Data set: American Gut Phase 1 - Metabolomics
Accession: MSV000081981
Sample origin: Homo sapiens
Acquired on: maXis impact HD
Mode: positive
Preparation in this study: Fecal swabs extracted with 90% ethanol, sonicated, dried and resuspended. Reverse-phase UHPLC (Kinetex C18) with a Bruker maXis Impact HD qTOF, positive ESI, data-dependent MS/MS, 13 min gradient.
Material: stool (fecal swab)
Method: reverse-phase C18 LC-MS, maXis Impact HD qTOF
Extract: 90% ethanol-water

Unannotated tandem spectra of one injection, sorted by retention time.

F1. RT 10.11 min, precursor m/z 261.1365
mz,intensity
90.950,533
90.976,999
136.083,599
189.018,488
193.042,888
204.115,732
232.052,688

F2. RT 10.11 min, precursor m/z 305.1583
mz,intensity
80.947,50
90.976,83
91.055,156
104.008,125
168.040,127
169.040,52
170.036,108
186.055,102
190.020,44
192.150,37
212.236,175
215.003,66
238.895,48
258.001,77
261.228,66
302.980,35
303.135,123
303.212,75
305.156,999

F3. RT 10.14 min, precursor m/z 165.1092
mz,intensity
83.060,68
84.044,68
107.064,65
122.063,57
124.087,999
125.070,65
125.085,68
148.088,141

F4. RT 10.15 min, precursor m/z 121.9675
mz,intensity
120.978,132
121.076,180
121.967,999
122.072,148
122.095,142

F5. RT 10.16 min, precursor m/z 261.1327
mz,intensity
78.959,28
82.065,33
83.060,52
90.976,72
125.032,56
126.026,49
158.966,41
159.096,31
193.067,31
216.143,36
218.097,41
251.912,26
261.132,999

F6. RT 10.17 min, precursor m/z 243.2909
mz,intensity
85.102,519
107.955,56
126.090,73
135.090,94
143.149,79
147.064,62
160.095,62
161.108,56
185.072,50
195.972,53
198.953,64
199.126,79
203.107,64
225.094,59
226.088,103
243.287,999

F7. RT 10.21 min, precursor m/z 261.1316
mz,intensity
91.980,34
125.099,51
126.028,45
137.070,45
139.108,51
151.026,60
195.051,45
203.073,33
242.897,36
243.878,40
259.105,43
261.131,999

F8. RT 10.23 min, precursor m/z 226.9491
mz,intensity
90.976,999
158.963,257
159.972,65
171.161,44
184.976,41

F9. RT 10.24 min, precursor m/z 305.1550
mz,intensity
91.058,46
104.007,118
135.108,40
148.020,22
155.965,29
168.038,136
169.031,69
181.952,43
190.018,152
191.019,33
212.216,47
212.238,65
213.240,26
215.996,29
222.147,30
239.121,33
250.716,32
258.004,25
303.154,60
305.158,999

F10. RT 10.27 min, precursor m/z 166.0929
mz,intensity
84.045,51
113.941,49
124.088,999
125.080,107
148.088,60
150.067,52

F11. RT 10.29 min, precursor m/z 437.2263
mz,intensity
90.978,999
98.986,870
116.997,666
158.964,444
161.020,388
162.999,407
172.992,444
175.989,629
199.094,370
212.979,444
226.949,388
227.087,481
230.989,684
232.903,407
232.983,407
233.025,888
234.027,407
294.933,537
298.916,537
301.012,574
302.065,425
304.979,407
308.968,537
320.856,518
326.992,444
345.126,370
367.214,574
368.991,388

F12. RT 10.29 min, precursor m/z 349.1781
mz,intensity
133.979,74
152.102,44
176.065,56
194.045,74
214.990,77
347.136,44
347.172,118
349.182,999

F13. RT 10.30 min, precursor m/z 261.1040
mz,intensity
90.976,912
126.030,652
148.019,521
149.057,347
150.105,760
159.115,478
175.057,456
191.121,456
201.111,999
202.094,434
227.122,543
233.132,521

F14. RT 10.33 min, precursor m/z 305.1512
mz,intensity
80.947,57
87.973,38
90.979,34
91.055,40
95.086,51
99.082,59
104.009,44
147.012,48
157.075,31
168.015,44
169.044,95
170.035,158
190.021,206
205.122,34
207.957,42
212.251,130
213.091,57
219.038,53
237.110,46
258.005,88
259.004,51
264.049,53
286.125,36
303.145,40
303.204,36
303.229,38
305.155,999

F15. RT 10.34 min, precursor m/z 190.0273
mz,intensity
87.979,126
104.007,999
106.903,81
135.084,67
147.015,227
148.092,90
150.077,67
163.087,84
171.130,45
172.034,56
174.071,112
175.114,53

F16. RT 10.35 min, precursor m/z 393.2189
mz,intensity
90.975,630
108.982,261
147.015,293
158.967,630
186.961,239
190.021,999
226.916,174
226.952,467
255.164,315
264.056,239
335.170,315
350.946,217
364.165,228
373.230,326
391.164,228
391.252,185

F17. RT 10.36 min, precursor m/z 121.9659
mz,intensity
83.062,54
96.078,43
103.098,62
121.966,999

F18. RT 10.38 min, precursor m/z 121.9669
mz,intensity
120.080,111
121.966,999

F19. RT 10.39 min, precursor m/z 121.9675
mz,intensity
95.060,71
121.966,999

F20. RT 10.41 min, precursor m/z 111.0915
mz,intensity
85.040,52
97.009,166
111.090,999

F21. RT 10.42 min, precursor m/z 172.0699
mz,intensity
112.089,79
114.065,79
114.082,61
130.061,999

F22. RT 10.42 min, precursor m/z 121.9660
mz,intensity
83.062,125
121.965,999

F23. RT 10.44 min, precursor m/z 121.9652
mz,intensity
82.059,71
96.081,77
121.965,999

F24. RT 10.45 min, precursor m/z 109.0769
mz,intensity
98.951,59
109.077,999

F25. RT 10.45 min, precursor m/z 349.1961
mz,intensity
159.029,999
172.012,727
222.982,795
260.077,749
279.038,363
291.204,954
297.054,523
308.152,659
309.084,523
347.179,954

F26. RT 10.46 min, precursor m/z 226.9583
mz,intensity
80.949,43
90.978,999
108.986,42
158.965,291
160.980,51
167.180,55
184.028,40
211.112,40

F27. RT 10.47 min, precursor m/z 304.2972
mz,intensity
87.976,190
90.975,73
148.007,101
151.014,193
168.039,145
170.029,155
185.888,57
190.018,335
191.015,51
212.239,427
227.884,70
236.990,142
238.958,57
258.012,202
260.007,54
277.112,117
302.295,130
304.301,999

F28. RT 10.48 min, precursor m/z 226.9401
mz,intensity
90.977,999
158.965,648
173.096,49

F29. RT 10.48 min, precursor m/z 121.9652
mz,intensity
121.967,999
122.058,43
122.097,194

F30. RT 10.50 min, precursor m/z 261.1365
mz,intensity
90.976,999
126.030,854
136.081,261
185.079,420
188.118,521
191.089,492
193.905,319
216.099,376
248.131,275

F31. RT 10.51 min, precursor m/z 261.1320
mz,intensity
90.978,95
138.102,49
152.049,44
161.136,60
164.061,44
180.092,40
189.094,82
192.012,55
194.036,49
246.132,57
259.135,42
261.132,999
